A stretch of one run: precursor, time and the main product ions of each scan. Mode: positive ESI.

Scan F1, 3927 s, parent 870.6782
[
(184.0457 151)
(572.4718 199)
(573.3971 59)
(574.5027 373)
(588.4391 271)
(589.5350 42)
(590.5755 262)
(606.6554 48)
(617.5923 395)
(728.8027 111)
(730.5634 40)
(744.6630 186)
(746.6827 116)
(770.7404 146)
(788.7216 283)
(851.8732 58)
(852.7935 999)
(853.8456 115)
]

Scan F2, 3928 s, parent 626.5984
[
(159.0278 84)
(221.0339 69)
(263.1974 159)
(267.2353 88)
(278.2995 116)
(301.2609 161)
(337.3860 71)
(339.3988 173)
(341.3051 93)
(345.2932 67)
(353.1931 109)
(369.4448 221)
(370.3439 416)
(459.6721 93)
(536.5715 86)
(541.1156 96)
(566.7355 101)
(570.4318 80)
(583.5392 75)
(608.6255 999)
(609.5857 230)
(615.2297 86)
]

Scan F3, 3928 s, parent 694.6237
[
(184.0690 96)
(185.1093 51)
(309.2871 122)
(310.2785 96)
(311.3080 99)
(313.2858 66)
(339.2635 384)
(341.3754 66)
(384.4306 40)
(393.3259 108)
(395.3183 474)
(421.3645 58)
(423.3430 219)
(635.8416 74)
(636.5580 75)
(658.9311 139)
(659.6001 999)
(676.6950 842)
(677.5939 764)
(678.5786 49)
]

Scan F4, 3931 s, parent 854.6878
[
(184.0416 999)
(185.0388 82)
(616.7905 47)
(647.9168 46)
(731.6921 41)
(795.7120 127)
(836.8815 45)
(845.3315 63)
]

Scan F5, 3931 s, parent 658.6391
[
(252.2652 118)
(264.2650 999)
(280.2963 60)
(282.2753 192)
(292.2959 480)
(310.3062 88)
]

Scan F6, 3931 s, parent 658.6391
[
(264.2523 378)
(292.2876 196)
(628.7231 150)
(640.6902 999)
]

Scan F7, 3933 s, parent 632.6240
[
(252.2652 137)
(253.2684 99)
(264.2649 999)
(265.2683 732)
(282.2752 220)
(283.2786 149)
]

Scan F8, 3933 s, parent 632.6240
[
(264.2411 475)
(265.2467 343)
(282.2685 47)
(603.6788 155)
(614.8206 106)
(615.6570 999)
]

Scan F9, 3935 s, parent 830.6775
[
(184.0151 999)
(184.9867 235)
(186.0123 96)
(689.6890 133)
(812.8429 47)
]

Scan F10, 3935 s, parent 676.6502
[
(364.2833 75)
(658.6979 999)
(659.7972 65)
]

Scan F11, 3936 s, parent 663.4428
[
(439.1967 177)
(495.2587 999)
(551.3198 477)
(607.3817 77)
]

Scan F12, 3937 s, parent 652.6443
[
(133.0846 44)
(266.2802 173)
(284.2907 269)
(302.2990 47)
(311.2879 61)
(368.3837 138)
(616.6290 63)
(634.6394 999)
]

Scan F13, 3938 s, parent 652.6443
[
(634.6565 999)
(635.4533 140)
]

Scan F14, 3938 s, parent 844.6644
[
(184.1083 999)
(185.1211 105)
(304.3582 95)
(505.3932 74)
(575.7711 72)
(589.8018 75)
(591.4775 222)
(593.2377 303)
(594.4159 90)
(606.1899 82)
(607.9314 90)
(634.4153 90)
(638.5241 106)
(655.6181 113)
(704.0688 109)
(721.8876 73)
(722.6375 69)
(760.8989 132)
(786.2953 179)
(793.3115 70)
(826.0852 153)
(827.7562 278)
]

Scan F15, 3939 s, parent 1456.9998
[
(506.1885 375)
(810.4999 999)
(839.3048 427)
(866.9659 390)
(894.6960 653)
(896.4041 472)
(918.9518 392)
(1060.1941 395)
(1233.2859 511)
(1272.7319 560)
(1307.3124 488)
(1309.2769 524)
(1374.0807 526)
(1376.7770 589)
(1395.0964 927)
(1396.1819 492)
(1415.7424 423)
(1421.4165 618)
(1422.2271 421)
(1436.4780 437)
(1438.1500 517)
(1439.4114 879)
]

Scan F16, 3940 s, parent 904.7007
[
(184.0493 999)
(464.5294 112)
(492.3126 126)
(520.4695 139)
(557.3933 105)
(613.6745 102)
(617.7317 138)
(619.5502 262)
(697.7322 146)
(710.3885 493)
(711.5078 86)
(756.3759 104)
(784.9353 110)
(805.8213 83)
(844.6332 137)
(845.8021 527)
(846.6042 184)
(861.6062 119)
(873.9042 85)
(885.9781 227)
(886.9799 370)
(895.1718 84)
]

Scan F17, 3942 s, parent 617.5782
[
(95.0843 573)
(97.0999 999)
(99.1158 80)
(109.0997 429)
(111.1153 563)
(121.0993 213)
(123.1151 263)
(125.1308 139)
(135.1149 231)
(137.1306 133)
(147.1145 79)
(149.1303 102)
(175.1452 76)
(264.2646 263)
(265.2682 465)
(266.2713 322)
(268.2969 162)
(301.2837 100)
(314.8954 76)
(319.2953 163)
(377.3360 115)
(617.5706 674)
]

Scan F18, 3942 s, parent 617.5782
[
(149.1585 126)
(155.1381 150)
(225.1934 315)
(263.2697 348)
(264.2731 170)
(265.2637 195)
(266.3260 120)
(281.2078 999)
(289.3609 172)
(293.3571 122)
(301.2678 836)
(307.2399 497)
(317.3419 194)
(319.2351 286)
(335.3377 314)
(349.3562 191)
(351.4305 131)
(361.3810 276)
(363.4378 200)
(375.3778 475)
(377.3823 480)
(599.5784 446)
]

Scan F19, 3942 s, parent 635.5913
[
(252.2655 56)
(253.2681 123)
(254.2715 51)
(264.2647 515)
(265.2681 999)
(266.2715 636)
(267.2743 136)
(268.2959 247)
(269.2993 183)
(282.2750 82)
(283.2783 162)
(284.2813 137)
(617.6337 255)
]

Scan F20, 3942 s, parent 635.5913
[
(264.2462 172)
(265.2737 287)
(266.3188 212)
(267.2809 53)
(284.3154 66)
(393.4357 49)
(604.6448 44)
(605.6831 146)
(617.7137 999)
]

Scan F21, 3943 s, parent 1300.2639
[
(538.6617 386)
(571.4567 340)
(630.2231 427)
(698.4725 505)
(776.7181 710)
(782.8640 374)
(824.7240 466)
(828.8440 999)
(859.1348 425)
(876.1342 466)
(905.8594 342)
(986.9600 563)
(991.9539 338)
(1021.5618 408)
(1152.1975 674)
(1202.3203 656)
(1250.6436 434)
(1254.1455 737)
(1262.8331 706)
(1270.3644 510)
(1281.9911 953)
(1283.3452 400)
]

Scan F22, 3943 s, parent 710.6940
[
(95.0847 147)
(106.0001 105)
(123.1158 102)
(125.1619 98)
(145.0629 99)
(219.1476 98)
(259.7820 124)
(260.1955 102)
(262.8916 95)
(264.2649 176)
(264.9359 112)
(292.2932 110)
(311.2888 266)
(322.1146 130)
(345.0467 99)
(524.6768 126)
(598.3162 103)
(612.2734 113)
(631.4332 103)
(679.4498 121)
(694.3423 925)
(695.3356 999)
]

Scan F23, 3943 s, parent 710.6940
[
(311.3118 278)
(325.3636 282)
(411.4084 215)
(424.5038 246)
(439.4633 370)
(440.4643 404)
(467.2483 155)
(549.6190 280)
(564.6941 160)
(566.5958 221)
(612.5566 209)
(614.9417 175)
(634.6210 214)
(648.7349 178)
(652.0491 229)
(652.8453 212)
(665.6636 159)
(675.5326 181)
(692.6045 977)
(693.5112 999)
(694.5637 162)
(695.4546 197)
]

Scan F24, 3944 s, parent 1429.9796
[
(555.3580 313)
(577.5311 515)
(695.6614 389)
(793.1355 335)
(803.7676 653)
(852.6364 555)
(877.6631 366)
(965.1035 381)
(967.4337 432)
(1138.0570 357)
(1334.4408 615)
(1337.2898 840)
(1338.8936 457)
(1352.3817 468)
(1358.3286 392)
(1360.8361 507)
(1368.8121 372)
(1370.2368 354)
(1377.3916 354)
(1411.8706 999)
(1414.1962 402)
(1421.9282 352)
]

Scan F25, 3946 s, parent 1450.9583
[
(95.0843 70)
(109.0997 41)
(256.9550 115)
(265.2494 42)
(274.9651 999)
(575.4946 238)
(576.4981 188)
(601.5099 200)
(602.5129 175)
]

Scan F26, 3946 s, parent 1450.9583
[
(573.5413 45)
(575.5531 328)
(576.5471 103)
(601.5618 361)
(602.5396 130)
(603.5735 56)
(831.5999 49)
(847.5087 162)
(848.5605 75)
(849.5187 934)
(850.5007 363)
(857.5571 45)
(875.5115 999)
(876.5211 413)
(877.5469 151)
(878.5298 62)
]

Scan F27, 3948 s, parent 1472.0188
[
(575.5829 126)
(601.5345 122)
(851.5043 65)
(853.5275 425)
(869.5649 182)
(871.4369 723)
(872.4578 81)
(873.5061 73)
(879.4409 536)
(880.3617 61)
(897.5216 999)
(898.6528 95)
(899.6249 168)
(1191.6930 41)
(1454.1501 52)
]

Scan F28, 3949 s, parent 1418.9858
[
(564.2169 434)
(570.5327 330)
(592.4142 289)
(637.2795 999)
(735.3749 648)
(758.7687 439)
(772.1613 350)
(853.3674 420)
(856.5255 438)
(871.4004 643)
(1059.0409 413)
(1078.1381 744)
(1104.5105 494)
(1265.8093 426)
(1267.4341 732)
(1374.2351 428)
(1375.3793 865)
(1386.9751 346)
(1397.9999 332)
(1401.5629 866)
(1411.2988 644)
(1415.8971 351)
]

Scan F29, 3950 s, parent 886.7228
[
(184.1072 174)
(394.4388 228)
(415.3557 206)
(475.5367 235)
(482.5143 236)
(490.1289 212)
(510.4933 266)
(520.5399 171)
(601.4690 199)
(630.5208 252)
(648.3423 172)
(685.5913 639)
(722.6295 206)
(745.0458 283)
(783.7629 236)
(790.1261 185)
(827.7769 999)
(828.9309 426)
(868.4084 470)
(869.0382 275)
(869.8555 325)
(874.7996 305)
]

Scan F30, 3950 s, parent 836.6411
[
(91.0530 114)
(93.0686 121)
(95.0842 127)
(105.0683 89)
(107.0843 111)
(109.0997 90)
(119.0838 157)
(120.9644 78)
(121.0996 123)
(129.0530 126)
(133.0990 116)
(146.9797 201)
(164.0057 184)
(184.0707 430)
(203.1766 208)
(361.2686 999)
(378.4040 280)
(389.3004 88)
(476.3794 428)
(653.5956 216)
(777.5836 130)
(793.5933 130)
]

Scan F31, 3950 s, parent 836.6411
[
(185.0972 181)
(306.3576 121)
(435.4335 144)
(474.3429 193)
(476.4429 513)
(519.3748 192)
(552.4138 118)
(553.3684 329)
(653.9514 169)
(656.7921 999)
(658.6989 140)
(674.7496 233)
(777.6183 916)
(791.5240 324)
(793.6377 121)
(806.5702 314)
(808.2183 139)
(809.0927 400)
(814.4590 134)
(819.5231 138)
(825.5410 110)
(826.5472 144)
]

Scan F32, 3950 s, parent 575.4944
[
(93.0687 201)
(95.0844 822)
(97.1000 444)
(107.0842 212)
(109.0998 499)
(111.0791 58)
(111.1154 227)
(121.0996 681)
(123.1152 289)
(135.1150 621)
(137.1306 187)
(149.1304 293)
(151.1459 76)
(153.1253 79)
(163.1459 131)
(165.1614 52)
(177.1612 62)
(219.2075 144)
(237.2179 289)
(247.2385 120)
(265.2490 268)
(575.4953 999)
]

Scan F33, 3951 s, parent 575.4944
[
(121.1180 103)
(135.0885 171)
(149.0482 142)
(163.1779 67)
(165.1325 111)
(177.1373 41)
(237.1302 728)
(238.1591 42)
(239.1792 43)
(247.2232 214)
(263.2946 53)
(265.2173 999)
(266.0654 103)
(293.2787 108)
(303.2614 112)
(321.3671 181)
(483.4756 104)
(501.6066 297)
(502.3914 56)
(519.5503 111)
(520.5408 50)
(557.5014 66)
]

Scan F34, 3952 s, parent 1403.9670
[
(453.3119 89)
(936.7494 94)
(1029.5889 105)
(1060.5503 113)
(1114.5597 106)
(1153.2675 121)
(1154.5154 158)
(1181.2612 208)
(1209.5328 117)
(1243.7118 133)
(1252.5237 102)
(1256.0411 137)
(1289.7251 105)
(1318.9697 285)
(1348.3226 143)
(1360.7531 199)
(1361.9368 183)
(1366.9272 999)
(1375.9342 111)
(1383.0171 113)
(1385.3649 119)
(1386.2260 155)
]

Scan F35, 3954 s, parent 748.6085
[
(184.0087 999)
(185.0206 90)
(730.9198 41)
]

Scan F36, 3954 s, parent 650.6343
[
(165.1817 184)
(260.1890 239)
(311.3362 292)
(315.9529 165)
(340.8959 251)
(364.4012 181)
(366.2976 160)
(377.6775 141)
(453.2272 270)
(454.3209 120)
(480.9522 119)
(483.5036 147)
(497.6720 238)
(514.2897 133)
(533.9488 118)
(545.9792 127)
(555.6794 179)
(593.7537 146)
(606.2428 123)
(620.6620 179)
(632.4956 311)
(633.6661 999)
]

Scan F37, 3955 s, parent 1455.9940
[
(558.6362 397)
(603.5583 693)
(770.3600 429)
(815.5737 494)
(822.6881 477)
(828.4219 493)
(851.6558 503)
(852.7026 479)
(879.5093 999)
(1203.4552 472)
(1299.6248 598)
(1301.0581 478)
(1311.0896 495)
(1319.4425 407)
(1334.2764 882)
(1335.9968 849)
(1376.1718 384)
(1395.9926 892)
(1409.6188 436)
(1419.0261 841)
(1431.4016 622)
(1437.2891 612)
]

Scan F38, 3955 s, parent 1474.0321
[
(93.0688 82)
(95.0846 203)
(97.1012 70)
(109.0997 85)
(135.1157 67)
(176.9898 103)
(194.9986 103)
(256.9534 171)
(274.9654 999)
(277.8622 62)
(278.9368 140)
(287.7675 69)
(421.3937 62)
(592.6794 62)
(601.5090 130)
(639.3211 58)
(895.5685 61)
(1191.5862 80)
(1263.0223 94)
(1268.5385 127)
(1280.0115 63)
(1432.4081 71)
]

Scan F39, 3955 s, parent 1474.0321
[
(575.6245 73)
(599.4885 488)
(601.5336 461)
(602.4940 70)
(849.5269 93)
(851.4014 66)
(853.5002 96)
(854.5354 92)
(855.5034 93)
(857.5952 60)
(871.5210 198)
(872.7289 261)
(873.6041 999)
(874.5050 66)
(875.4996 916)
(877.5164 97)
(879.5079 70)
(880.4688 141)
(881.5884 77)
(897.5327 150)
(898.6481 132)
(899.5591 229)
]

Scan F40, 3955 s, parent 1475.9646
[
(95.0844 71)
(176.9896 40)
(256.9550 124)
(263.2334 45)
(265.2489 61)
(274.9652 999)
(599.4944 53)
(601.5103 772)
(603.5242 52)
(875.4653 44)
]

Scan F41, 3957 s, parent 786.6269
[
(184.0125 999)
(294.3309 68)
(364.2605 145)
(392.2767 801)
(395.3696 341)
(420.3896 47)
(423.3869 43)
(448.3947 432)
(474.4586 48)
(504.3330 52)
(522.3681 41)
(727.7156 88)
(768.7228 524)
]

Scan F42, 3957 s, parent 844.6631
[
(184.0290 999)
(588.5142 58)
(785.7432 102)
(826.7931 72)
]

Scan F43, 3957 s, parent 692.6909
[
(184.0014 999)
(347.1581 102)
(348.2015 79)
(403.2220 183)
(404.3005 120)
(459.2995 149)
(460.3383 160)
(551.6915 65)
(577.5784 63)
(634.6706 90)
(657.7648 77)
(674.6356 329)
(675.5156 207)
]

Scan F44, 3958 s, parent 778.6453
[
(184.0706 999)
(185.0742 234)
(186.0748 101)
(654.6055 40)
]

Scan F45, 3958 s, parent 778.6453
[
(183.9811 999)
(185.0542 315)
(186.0359 97)
(387.3425 45)
(392.3779 71)
(654.7472 318)
(760.6484 74)
]

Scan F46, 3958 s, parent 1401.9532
[
(486.7719 350)
(513.5687 448)
(578.4561 320)
(827.3695 361)
(852.7904 810)
(853.4565 445)
(921.3119 386)
(926.7495 346)
(1016.8462 319)
(1067.0583 364)
(1099.9475 302)
(1180.9755 512)
(1271.5529 341)
(1296.1887 459)
(1316.5404 539)
(1324.7223 326)
(1338.0837 307)
(1341.9128 310)
(1370.6633 563)
(1384.0311 999)
(1384.6487 406)
(1390.8723 304)
]

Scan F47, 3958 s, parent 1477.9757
[
(95.0843 60)
(256.9542 99)
(274.9654 999)
(275.9692 68)
(276.9691 48)
(601.5100 305)
(602.5144 359)
(603.5174 203)
]

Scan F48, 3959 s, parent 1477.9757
[
(601.5769 280)
(602.5419 295)
(603.5332 108)
(857.5858 42)
(858.5995 54)
(873.4265 62)
(874.5601 107)
(875.5170 753)
(876.5037 999)
(877.5194 406)
(878.5121 86)
]

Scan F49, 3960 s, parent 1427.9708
[
(671.4186 243)
(717.9310 247)
(800.7419 441)
(801.9989 234)
(825.3556 527)
(826.3098 405)
(833.0883 251)
(850.7423 762)
(851.7098 511)
(879.3628 942)
(932.5222 565)
(959.7258 238)
(988.6635 403)
(992.4264 294)
(1146.4066 875)
(1162.4159 226)
(1201.6624 260)
(1376.5824 418)
(1397.0818 281)
(1409.0917 782)
(1410.2980 999)
(1424.3406 324)
]

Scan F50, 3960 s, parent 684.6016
[
(95.0844 283)
(97.1000 56)
(109.0998 245)
(123.1152 86)
(155.1411 55)
(183.1716 243)
(211.2027 119)
(411.3413 125)
(439.3723 688)
(467.4026 999)
(495.4332 200)
]

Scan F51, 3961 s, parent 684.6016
[
(411.3695 120)
(439.3932 685)
(467.4507 999)
(495.4744 224)
]

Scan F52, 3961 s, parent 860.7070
[
(185.1100 442)
(429.3861 232)
(436.5153 541)
(467.7578 561)
(474.7021 582)
(476.4319 562)
(521.5032 714)
(539.3479 464)
(579.5377 309)
(580.5725 362)
(603.5929 342)
(652.4790 241)
(675.6693 347)
(685.1270 220)
(690.2361 303)
(737.6827 583)
(746.7346 273)
(805.8453 479)
(817.8881 644)
(828.0928 496)
(842.8696 999)
(843.7026 313)
]

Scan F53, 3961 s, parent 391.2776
[
(71.1051 185)
(113.1294 116)
(135.1049 359)
(137.0434 170)
(149.0377 877)
(167.0238 139)
(175.9521 185)
(189.1410 249)
(191.1318 119)
(195.0597 535)
(202.1584 153)
(238.8357 120)
(247.2977 125)
(261.0003 198)
(279.2224 906)
(289.2268 186)
(294.3611 857)
(299.3164 402)
(300.3270 174)
(317.3511 999)
(373.2278 884)
(379.1352 350)
]

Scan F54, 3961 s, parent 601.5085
[
(93.0688 272)
(95.0844 999)
(96.0877 195)
(97.1000 311)
(107.0842 244)
(109.0999 640)
(110.1032 162)
(111.1154 178)
(121.0996 476)
(123.1153 383)
(133.0995 141)
(135.1150 391)
(136.1184 115)
(137.1307 163)
(149.1304 221)
(161.1302 128)
(163.1459 157)
(263.2333 212)
(264.2365 135)
(265.2491 248)
(266.2525 145)
(601.5110 255)
]

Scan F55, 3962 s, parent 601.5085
[
(147.0693 74)
(161.1123 66)
(163.0658 127)
(165.1910 112)
(179.2310 80)
(187.1516 64)
(235.1435 62)
(245.1528 183)
(247.2396 237)
(248.3015 78)
(263.2727 241)
(264.2596 334)
(265.3024 999)
(266.2972 436)
(319.2065 470)
(320.2807 470)
(321.2326 135)
(322.2641 169)
(527.5842 90)
(528.6312 282)
(546.4634 98)
(584.6432 66)
]

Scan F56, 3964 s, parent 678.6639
[
(266.2802 126)
(284.2906 265)
(294.3114 82)
(302.3009 53)
(312.3215 152)
(642.6447 72)
(660.6556 999)
]

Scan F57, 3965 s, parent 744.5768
[
(184.0353 999)
(504.3720 52)
(603.6165 576)
(684.5790 70)
(725.7421 41)
(726.6804 84)
]

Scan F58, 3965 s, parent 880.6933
[
(184.0458 999)
(184.9464 319)
(185.9957 79)
(502.3266 88)
(505.5876 89)
(587.6846 158)
(597.4208 106)
(598.7590 252)
(623.4734 86)
(624.7332 96)
(697.6840 197)
(739.7906 483)
(757.7539 381)
(776.2810 113)
(782.9099 119)
(821.0143 177)
(821.8773 374)
(837.8611 421)
(850.5411 127)
(860.2654 155)
(862.9764 254)
(863.7018 123)
]

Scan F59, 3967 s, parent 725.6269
[
(311.0723 64)
(339.2502 77)
(340.3779 76)
(361.3217 455)
(362.2619 370)
(364.3231 999)
(365.2659 764)
(439.4619 101)
(473.2256 67)
(583.7125 75)
(627.5508 124)
(666.5146 752)
(667.6028 162)
(668.3809 89)
(680.3384 62)
(681.8525 120)
(682.5139 219)
(683.5610 102)
(707.5995 779)
(708.7211 549)
(709.4949 267)
(725.6208 977)
]

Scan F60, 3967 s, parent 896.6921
[
(464.4657 260)
(489.2751 218)
(492.4831 289)
(504.4791 350)
(528.3370 823)
(572.0974 330)
(601.5786 999)
(613.5217 218)
(617.3275 324)
(623.7622 365)
(642.2202 261)
(743.3878 189)
(773.5862 508)
(777.7764 243)
(796.8037 179)
(833.9141 224)
(836.5276 490)
(853.4694 350)
(855.4022 234)
(862.9681 268)
(877.7335 379)
(878.8685 250)
]

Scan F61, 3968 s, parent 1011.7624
[
(283.3206 103)
(329.0706 178)
(389.0008 233)
(536.5419 87)
(571.6023 96)
(583.4835 133)
(730.3865 112)
(866.8138 99)
(868.7582 105)
(901.7631 147)
(907.4036 150)
(918.2792 132)
(922.6632 185)
(924.0924 114)
(951.8673 194)
(965.0187 96)
(976.0912 363)
(982.8971 119)
(984.5126 240)
(993.1091 999)
(994.0626 417)
(994.9717 150)
]

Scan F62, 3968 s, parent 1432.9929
[
(687.7279 258)
(794.1951 221)
(824.2811 223)
(859.6884 294)
(872.5964 283)
(985.9988 647)
(1004.7136 258)
(1036.8945 334)
(1145.8152 375)
(1149.4080 427)
(1272.1770 344)
(1315.2332 348)
(1334.8994 210)
(1341.4967 278)
(1344.2964 253)
(1372.3705 233)
(1373.3271 676)
(1374.6864 693)
(1392.7854 253)
(1414.6168 760)
(1415.4218 999)
(1417.4113 282)
]

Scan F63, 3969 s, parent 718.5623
[
(184.0032 999)
(577.5145 197)
(579.3953 45)
(593.3654 111)
(700.6510 50)
(701.5195 41)
]

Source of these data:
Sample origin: Homo sapiens
Mass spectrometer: LTQ Orbitrap Velos
Preparation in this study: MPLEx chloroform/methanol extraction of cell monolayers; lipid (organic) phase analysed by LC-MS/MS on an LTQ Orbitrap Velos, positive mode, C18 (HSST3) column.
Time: 36 h
Strain: Calu-3
Method: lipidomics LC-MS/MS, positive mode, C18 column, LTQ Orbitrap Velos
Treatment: pandemic H1N1 influenza virus (Cal04)
Material: cultured lung cells, lipid extract
Extract: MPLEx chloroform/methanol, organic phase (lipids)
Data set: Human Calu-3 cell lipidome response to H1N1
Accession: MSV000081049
